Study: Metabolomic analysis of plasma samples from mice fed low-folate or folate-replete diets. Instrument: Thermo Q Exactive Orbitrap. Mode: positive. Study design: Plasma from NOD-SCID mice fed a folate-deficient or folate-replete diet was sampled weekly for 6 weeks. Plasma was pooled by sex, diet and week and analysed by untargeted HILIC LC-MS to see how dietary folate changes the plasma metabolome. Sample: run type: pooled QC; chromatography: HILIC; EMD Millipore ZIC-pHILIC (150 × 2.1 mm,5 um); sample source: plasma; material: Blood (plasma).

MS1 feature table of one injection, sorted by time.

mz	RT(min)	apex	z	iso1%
121.028	15.00	7.3e4	-	-
161.096	15.00	5.7e4	-	-
147.076	15.00	4.9e4	-	-
249.185	15.02	5.6e4	-	-
87.044	15.02	5.1e4	-	-
211.169	15.04	5.2e4	-	-
391.960	15.06	1.3e5	-	-
133.097	15.06	6.9e4	-	-
130.050	15.06	6.2e4	-	-
212.128	15.08	5.7e4	-	-
275.091	15.08	5.5e4	-	-
231.124	15.08	5.1e4	-	-
138.055	15.10	2.0e5	-	-
97.991	15.10	1.5e5	-	-
110.071	15.14	5.0e4	-	-
151.096	15.16	5.7e4	-	-
140.118	15.22	6.1e4	-	-
126.066	15.22	5.3e4	-	-
322.910	15.24	1.0e5	-	-
109.076	15.24	5.4e4	-	-
140.959	15.26	5.5e4	-	-
212.015	15.28	1.1e5	-	-
413.266	15.30	6.5e4	-	-
275.091	15.30	5.5e4	-	-
126.074	15.30	5.2e4	-	-
162.076	15.32	7.8e4	-	-
331.002	15.32	6.4e4	-	-
87.044	15.32	6.2e4	-	-
158.081	15.32	5.4e4	-	-
213.160	15.34	5.4e4	-	-
139.018	15.36	9.0e4	-	-
212.085	15.38	2.5e5	-	-
396.915	15.38	1.8e5	-	-
165.088	15.38	8.8e4	-	-
300.928	15.38	5.3e4	-	-
149.060	15.40	1.0e5	-	-
278.903	15.44	1.1e5	-	-
189.113	15.47	1.3e5	-	-
207.124	15.47	8.7e4	-	-
406.202	15.47	6.3e4	-	-
147.076	15.47	5.4e4	-	-
382.876	15.49	1.5e5	-	-
353.207	15.49	6.1e4	-	-
157.083	15.49	6.1e4	-	-
154.123	15.49	5.2e4	-	-
142.086	15.53	8.5e4	-	-
158.081	15.53	5.1e4	-	-
313.983	15.55	6.6e4	-	-
166.975	15.55	5.8e4	-	-
212.127	15.55	5.5e4	-	-
160.097	15.61	7.0e4	-	-
128.082	15.61	5.0e4	-	-
122.006	15.65	5.5e4	-	-
352.909	15.69	1.0e5	-	-
212.016	15.69	9.3e4	-	-
130.050	15.71	5.6e4	-	-
393.290	15.73	5.7e4	-	-
193.159	15.73	5.7e4	-	-
212.112	15.75	6.5e4	-	-
262.888	15.77	5.5e5	-	-
211.169	15.77	6.0e4	-	-
284.870	15.79	2.6e5	-	-
423.182	15.79	6.6e4	-	-
306.852	15.81	1.0e5	-	-
342.854	15.85	9.9e4	-	-
364.836	15.85	6.0e4	-	-
337.899	15.87	2.1e5	-	-
154.086	15.87	6.7e4	-	-
136.950	15.87	5.1e4	-	-
212.106	15.89	3.4e5	-	-
130.159	15.89	9.8e4	-	-
141.051	15.89	8.4e4	-	-
161.096	15.89	6.7e4	-	-
102.091	15.89	6.4e4	-	-
172.116	15.91	1.4e5	-	-
195.123	15.91	7.3e4	-	-
290.905	15.91	5.9e4	-	-
308.091	15.91	5.2e4	-	-
169.134	15.91	5.0e4	-	-
107.070	15.91	5.0e4	-	-
146.165	15.95	5.0e4	-	-
212.081	15.97	1.1e5	-	-
99.055	15.97	6.8e4	-	-
143.082	16.01	5.9e4	-	-
97.040	16.01	5.9e4	-	-
212.012	16.03	1.3e5	-	-
140.118	16.03	8.2e4	-	-
213.123	16.03	6.4e4	-	-
142.098	16.03	5.5e4	-	-
257.968	16.05	6.6e4	-	-
168.069	16.07	4.1e5	-	-
158.081	16.07	5.2e4	-	-
126.074	16.07	5.1e4	-	-
274.932	16.09	1.7e5	-	-
212.081	16.09	1.2e5	-	-
110.071	16.09	6.5e4	-	-
104.071	16.11	4.5e5	-	-
96.064	16.11	5.2e4	-	-
120.024	16.13	5.3e4	-	-
137.096	16.15	6.6e4	-	-
290.905	16.15	5.0e4	-	-
420.332	16.15	4.9e4	-	-
214.099	16.17	3.3e5	-	-
318.938	16.17	9.6e4	-	-
192.131	16.17	8.5e4	-	-
129.066	16.17	6.9e4	-	-
167.082	16.17	4.9e4	-	-
217.107	16.19	9.9e4	-	-
240.142	16.19	7.6e4	-	-
438.841	16.19	5.4e4	-	-
135.107	16.19	5.0e4	-	-
166.123	16.21	6.0e4	-	-
212.175	16.23	1.2e5	-	-
428.275	16.23	5.4e4	-	-
136.950	16.25	5.9e4	-	-
256.984	16.25	5.1e4	-	-
231.143	16.27	5.5e4	-	-
84.081	16.27	5.2e4	-	-
167.034	16.27	5.1e4	-	-
311.945	16.32	1.1e5	-	-
151.097	16.32	5.3e4	-	-
212.127	16.36	7.1e4	-	-
96.957	16.38	7.3e4	-	-
183.102	16.38	5.2e4	-	-
190.107	16.40	6.2e4	-	-
127.050	16.40	5.4e4	-	-
133.097	16.40	4.9e4	-	-
156.077	16.42	2.6e5	-	-
261.121	16.42	1.5e5	-	-
257.149	16.42	1.5e5	-	-
313.983	16.42	7.0e4	-	-
146.165	16.42	6.6e4	-	-
251.047	16.42	5.9e4	-	-
154.086	16.42	5.3e4	-	-
155.107	16.44	2.6e5	-	-
212.112	16.44	7.1e4	-	-
137.096	16.44	6.8e4	-	-
423.183	16.44	5.5e4	-	-
74.068	16.44	5.5e4	-	-
163.133	16.46	1.1e5	-	-
375.937	16.46	9.5e4	-	-
353.207	16.46	5.6e4	-	-
404.858	16.46	5.0e4	-	-
166.123	16.48	5.7e4	-	-
102.091	16.48	5.0e4	-	-
142.098	16.52	5.6e4	-	-
180.102	16.52	4.9e4	-	-
212.178	16.54	1.3e5	-	-
420.332	16.54	5.2e4	-	-
422.868	16.56	5.4e4	-	-
257.968	16.58	7.0e4	-	-
140.082	16.58	6.2e4	-	-
220.925	16.58	5.4e4	-	-
249.185	16.60	6.3e4	-	-
190.107	16.62	6.0e4	-	-
189.148	16.66	7.1e4	-	-
236.081	16.66	5.7e4	-	-
209.069	16.68	8.5e4	-	-
97.040	16.68	5.5e4	-	-
353.207	16.68	5.0e4	-	-
212.014	16.70	1.3e5	-	-
351.937	16.72	1.3e5	-	-
256.984	16.72	5.9e4	-	-
428.275	16.76	6.6e4	-	-
107.070	16.78	6.3e4	-	-
144.993	16.78	5.4e4	-	-
215.094	16.84	1.6e5	-	-
212.109	16.84	1.3e5	-	-
126.074	16.84	7.0e4	-	-
100.039	16.84	5.5e4	-	-
212.087	16.90	3.4e5	-	-
378.900	16.90	7.7e4	-	-
178.123	16.90	7.1e4	-	-
423.182	16.90	5.7e4	-	-
420.331	16.90	5.4e4	-	-
233.967	16.92	9.4e4	-	-
143.082	16.94	5.4e4	-	-
167.107	16.94	5.0e4	-	-
153.091	16.94	4.9e4	-	-
212.177	16.96	1.3e5	-	-
125.107	16.96	1.1e5	-	-
274.944	16.96	9.7e4	-	-
87.044	16.96	7.4e4	-	-
404.858	16.96	6.5e4	-	-
169.134	16.96	5.4e4	-	-
251.047	16.96	5.4e4	-	-
218.936	16.98	8.6e4	-	-
226.180	16.98	8.2e4	-	-
170.118	16.98	7.4e4	-	-
97.040	16.98	7.3e4	-	-
142.948	16.98	6.2e4	-	-
213.160	16.98	5.7e4	-	-
193.159	16.98	5.4e4	-	-
202.934	16.98	4.9e4	-	-
229.199	16.98	4.9e4	-	-
193.095	17.00	2.4e5	-	-
212.081	17.00	1.4e5	-	-
123.055	17.00	1.3e5	-	-
200.164	17.00	5.1e4	-	-
441.297	17.02	5.6e4	-	-
290.087	17.04	6.5e4	-	-
119.090	17.06	7.7e4	-	-
393.290	17.06	5.8e4	-	-
154.086	17.10	6.5e4	-	-
122.006	17.10	5.9e4	-	-
156.138	17.15	7.5e4	-	-
213.094	17.17	2.4e5	-	-
352.921	17.17	1.1e5	-	-
128.071	17.17	8.2e4	-	-
420.332	17.17	6.3e4	-	-
194.085	17.19	3.3e5	-	-
233.915	17.19	2.0e5	-	-
452.880	17.19	1.0e5	-	-
126.066	17.19	7.3e4	-	-
140.959	17.19	6.6e4	-	-
203.053	17.19	6.5e4	-	-
102.091	17.19	6.1e4	-	-
99.055	17.19	6.1e4	-	-
235.913	17.21	1.8e5	-	-
277.199	17.21	8.6e4	-	-
180.102	17.21	6.1e4	-	-
115.075	17.21	5.8e4	-	-
151.097	17.21	5.6e4	-	-
190.107	17.21	5.2e4	-	-
445.164	17.23	3.3e5	-	-
163.075	17.25	8.0e4	-	-
161.096	17.25	6.9e4	-	-
143.082	17.25	5.7e4	-	-
198.001	17.27	9.3e4	-	-
212.078	17.27	7.1e4	-	-
172.097	17.27	6.9e4	-	-
274.994	17.27	4.8e4	-	-
212.175	17.29	1.2e5	-	-
171.100	17.29	5.1e4	-	-
197.017	17.31	6.7e4	-	-
97.040	17.31	5.7e4	-	-
237.196	17.31	5.6e4	-	-
421.173	17.33	8.1e4	-	-
422.868	17.33	7.3e4	-	-
144.993	17.33	5.4e4	-	-
300.885	17.37	7.0e4	-	-
96.064	17.39	6.2e4	-	-
404.858	17.41	5.8e4	-	-
438.841	17.43	9.8e4	-	-
391.960	17.43	5.4e4	-	-
100.039	17.43	5.2e4	-	-
344.892	17.45	7.6e4	-	-
195.123	17.45	6.9e4	-	-
126.074	17.45	5.4e4	-	-
113.090	17.45	5.1e4	-	-
158.154	17.49	2.0e5	-	-
143.040	17.49	1.8e5	-	-
212.177	17.49	1.4e5	-	-
244.933	17.49	8.9e4	-	-
446.168	17.49	6.5e4	-	-
212.085	17.51	3.3e5	-	-
173.137	17.51	1.0e5	-	-
366.873	17.51	5.0e4	-	-
160.097	17.53	5.2e4	-	-
326.881	17.53	5.0e4	-	-
173.117	17.55	1.0e5	-	-
151.112	17.55	7.6e4	-	-
158.081	17.55	4.8e4	-	-
273.960	17.57	6.0e4	-	-
81.045	17.57	5.3e4	-	-
113.071	17.59	9.9e4	-	-
251.047	17.59	5.7e4	-	-
183.102	17.59	5.2e4	-	-
169.134	17.59	4.9e4	-	-
126.103	17.61	2.7e5	-	-
462.146	17.61	7.1e4	-	-
107.070	17.61	6.1e4	-	-
135.096	17.61	5.2e4	-	-
290.087	17.61	5.1e4	-	-
119.086	17.61	4.9e4	-	-
102.091	17.61	4.9e4	-	-
199.169	17.63	8.7e4	-	-
202.069	17.63	8.3e4	-	-
121.966	17.65	1.7e5	-	-
297.960	17.65	8.9e4	-	-
119.040	17.65	6.0e4	-	-
393.290	17.65	5.6e4	-	-
87.044	17.65	5.2e4	-	-
374.903	17.67	2.5e5	-	-
236.081	17.67	6.7e4	-	-
120.024	17.67	6.2e4	-	-
154.123	17.67	5.7e4	-	-
121.028	17.67	5.3e4	-	-
162.929	17.69	1.1e5	-	-
266.915	17.69	8.0e4	-	-
136.950	17.69	7.8e4	-	-
126.055	17.69	7.4e4	-	-
250.892	17.71	1.7e5	-	-
296.926	17.71	1.1e5	-	-
164.930	17.71	1.0e5	-	-
212.079	17.71	7.6e4	-	-
198.112	17.71	6.5e4	-	-
120.972	17.71	5.9e4	-	-
186.944	17.73	2.0e5	-	-
202.922	17.73	2.0e5	-	-
202.934	17.73	7.8e4	-	-
378.874	17.73	7.1e4	-	-
218.949	17.73	5.5e4	-	-
268.893	17.75	1.4e5	-	-
226.937	17.75	1.2e5	-	-
356.856	17.75	1.1e5	-	-
308.886	17.75	9.4e4	-	-
166.123	17.75	5.7e4	-	-
290.884	17.77	1.5e5	-	-
292.908	17.77	1.4e5	-	-
358.880	17.77	1.0e5	-	-
212.015	17.77	9.4e4	-	-
374.857	17.77	8.4e4	-	-
226.904	17.77	8.2e4	-	-
186.912	17.77	7.4e4	-	-
398.872	17.77	6.1e4	-	-
405.199	17.79	4.0e5	1	26
396.848	17.79	8.2e4	-	-
203.223	17.83	2.2e5	-	-
331.002	17.83	7.3e4	-	-
136.076	17.85	7.4e4	-	-
275.164	17.85	5.3e4	-	-
228.007	17.87	1.1e5	-	-
124.039	17.87	6.2e4	-	-
462.146	17.87	5.0e4	-	-
143.082	17.89	5.0e4	-	-
235.080	17.91	5.8e5	-	-
917.766	17.91	2.0e5	-	-
875.774	17.91	1.8e5	-	-
817.719	17.91	1.4e5	-	-
656.801	17.93	2.0e5	-	-
837.718	17.93	1.4e5	-	-
897.755	17.93	1.1e5	-	-
959.755	17.93	1.1e5	-	-
528.856	17.93	7.8e4	-	-
146.165	17.93	7.6e4	-	-
214.028	17.95	1.4e5	-	-
172.153	17.95	1.1e5	-	-
219.174	17.95	1.0e5	-	-
434.334	17.95	1.0e5	-	-
519.822	17.95	9.2e4	-	-
162.929	17.95	7.3e4	-	-
128.945	17.97	2.7e5	-	-
539.846	17.97	2.1e5	-	-
128.963	17.97	2.1e5	-	-
572.805	17.97	1.8e5	-	-
362.023	17.97	1.8e5	-	-
870.700	17.97	1.7e5	-	-
718.801	17.97	1.7e5	-	-
128.937	17.97	1.2e5	-	-
939.747	17.97	1.1e5	-	-
208.191	17.97	9.5e4	-	-
249.185	17.97	9.3e4	-	-
109.076	17.97	7.9e4	-	-
189.149	17.97	6.5e4	-	-
738.810	17.99	3.7e5	-	-
844.773	17.99	2.4e5	-	-
780.800	17.99	2.3e5	-	-
466.856	17.99	2.0e5	-	-
791.791	17.99	1.9e5	-	-
253.059	17.99	1.9e5	-	-
970.746	17.99	1.6e5	-	-
990.753	17.99	1.6e5	-	-
497.855	17.99	1.6e5	-	-
136.022	17.99	1.6e5	-	-
771.782	17.99	1.5e5	-	-
317.997	17.99	1.4e5	-	-
866.755	17.99	1.1e5	-	-
795.736	17.99	1.0e5	-	-
175.090	17.99	1.0e5	-	-
441.297	17.99	8.7e4	-	-
219.195	17.99	7.2e4	-	-
764.737	18.01	5.3e5	-	-
296.051	18.01	4.8e5	-	-
698.791	18.01	4.7e5	-	-
605.792	18.01	3.1e5	-	-
716.828	18.01	2.8e5	-	-
760.790	18.01	2.4e5	-	-
804.757	18.01	2.2e5	-	-
687.800	18.01	1.8e5	-	-
729.791	18.01	1.6e5	-	-
103.955	18.01	1.5e5	-	-
848.717	18.01	1.4e5	-	-
696.818	18.01	1.4e5	-	-
833.783	18.01	1.4e5	-	-
84.963	18.01	1.3e5	-	-
762.763	18.01	1.2e5	-	-
477.846	18.01	1.2e5	-	-
948.765	18.01	1.1e5	-	-
769.809	18.01	1.0e5	-	-
976.664	18.01	1.0e5	-	-
286.928	18.01	9.1e4	-	-
105.954	18.01	8.7e4	-	-
357.989	18.01	8.3e4	-	-
354.895	18.03	5.6e5	-	-
212.936	18.03	4.6e5	-	-
541.819	18.03	4.0e5	-	-
632.846	18.03	3.9e5	-	-
398.884	18.03	3.8e5	-	-
213.109	18.03	3.5e5	-	-
